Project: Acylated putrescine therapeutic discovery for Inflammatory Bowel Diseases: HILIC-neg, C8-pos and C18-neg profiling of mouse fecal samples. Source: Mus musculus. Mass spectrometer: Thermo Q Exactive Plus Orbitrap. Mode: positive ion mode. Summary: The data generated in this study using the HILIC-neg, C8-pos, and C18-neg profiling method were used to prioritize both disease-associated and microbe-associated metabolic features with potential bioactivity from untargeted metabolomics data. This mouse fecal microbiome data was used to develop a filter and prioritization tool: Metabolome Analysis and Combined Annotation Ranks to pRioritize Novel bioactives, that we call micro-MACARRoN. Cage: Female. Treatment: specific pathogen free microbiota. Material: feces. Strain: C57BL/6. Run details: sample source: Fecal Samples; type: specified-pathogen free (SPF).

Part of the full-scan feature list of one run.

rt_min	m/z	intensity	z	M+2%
9.01	709.587	4.8e5	-	-
9.01	770.606	4.1e5	1	-
9.01	856.640	4.1e5	-	-
9.01	856.974	3.1e5	-	-
9.01	657.495	3.5e5	-	-
9.01	694.268	3.4e5	2	-
9.02	782.615	1.4e6	1	15
9.02	646.487	5.9e5	1	-
9.02	647.239	3.7e5	-	-
9.02	805.580	1.6e6	1	17
9.02	800.625	1.3e6	1	20
9.02	702.625	1.2e6	1	-
9.02	592.568	4.6e5	1	-
9.03	632.474	1.2e6	1	-
9.03	683.262	4.0e5	-	-
9.03	683.010	3.1e5	2	-
9.03	593.515	7.8e5	1	-
9.03	566.551	3.1e5	-	-
9.04	855.971	4.2e5	-	-
9.04	327.289	3.7e5	1	-
9.04	774.602	7.5e5	1	-
9.05	618.505	4.4e5	-	-
9.05	652.568	3.7e5	-	-
9.05	612.591	9.1e5	1	11
9.05	776.579	3.9e5	-	-
9.06	983.876	9.4e5	1	26
9.06	651.568	7.5e5	-	-
9.06	759.553	4.8e5	1	-
9.06	672.003	3.2e5	2	-
9.07	794.591	1.9e6	1	12
9.07	299.258	1.6e6	1	-
9.07	605.551	1.4e6	1	11
9.07	799.549	3.6e5	-	-
9.07	740.569	3.4e5	1	-
9.07	790.560	2.9e5	-	-
9.07	226.253	4.6e5	1	-
9.08	672.254	4.3e5	-	-
9.08	565.567	8.6e5	1	-
9.08	661.248	6.4e5	2	-
9.09	680.619	1.3e6	1	-
9.09	702.600	1.0e6	1	-
9.09	548.474	8.9e5	-	-
9.09	611.580	5.1e5	-	-
9.09	633.562	3.5e5	-	-
9.11	360.324	1.3e6	-	-
9.11	610.576	1.2e6	-	-
9.11	542.515	8.9e5	1	9
9.11	632.559	8.0e5	-	-
9.11	589.516	4.8e5	1	-
9.11	875.653	4.1e5	-	-
9.11	306.277	2.9e5	-	-
9.11	556.530	6.0e5	1	-
9.11	642.603	4.8e5	1	-
9.11	660.997	4.3e5	-	-
9.11	525.488	4.1e5	-	-
9.11	690.624	3.8e5	1	-
9.11	812.836	3.3e5	-	-
9.11	695.579	1.5e6	1	12
9.11	828.520	3.2e5	1	-
9.12	399.399	6.0e5	1	-
9.12	553.459	1.3e6	1	-
9.12	285.242	7.4e5	1	-
9.13	475.415	1.2e6	1	8
9.13	674.572	9.9e5	1	-
9.13	661.498	5.0e5	-	-
9.13	813.170	4.5e5	3	-
9.13	697.772	2.9e5	-	-
9.13	762.601	1.3e6	1	-
9.13	419.352	4.5e5	1	-
9.13	770.569	3.9e5	-	-
9.14	840.654	1.3e6	1	19
9.14	779.541	4.3e5	-	-
9.14	624.499	3.2e5	1	-
9.15	579.534	3.7e5	1	-
9.15	578.531	5.3e5	-	-
9.15	781.580	4.4e5	-	-
9.15	656.618	3.7e5	-	-
9.15	660.557	3.2e5	-	-
9.16	677.583	8.0e5	1	-
9.16	620.533	7.8e5	1	-
9.16	776.625	5.4e5	1	-
9.16	703.483	3.1e5	-	-
9.17	337.273	1.6e6	1	-
9.17	736.543	5.2e5	-	-
9.17	850.617	4.3e5	1	-
9.17	777.564	8.4e5	1	-
9.17	654.604	6.5e5	1	-
9.17	519.308	6.1e5	1	-
9.17	675.508	3.8e5	-	-
9.17	686.764	3.1e5	-	-
9.18	619.530	1.7e6	-	-
9.18	708.510	5.3e5	1	-
9.18	1000.788	4.9e5	1	-
9.18	675.759	4.6e5	2	-
9.18	555.330	4.0e5	1	-
9.18	668.619	3.9e5	1	-
9.18	762.559	3.2e5	-	-
9.18	895.335	3.0e5	-	-
9.18	537.319	3.0e5	-	-
9.18	687.016	3.6e5	-	-
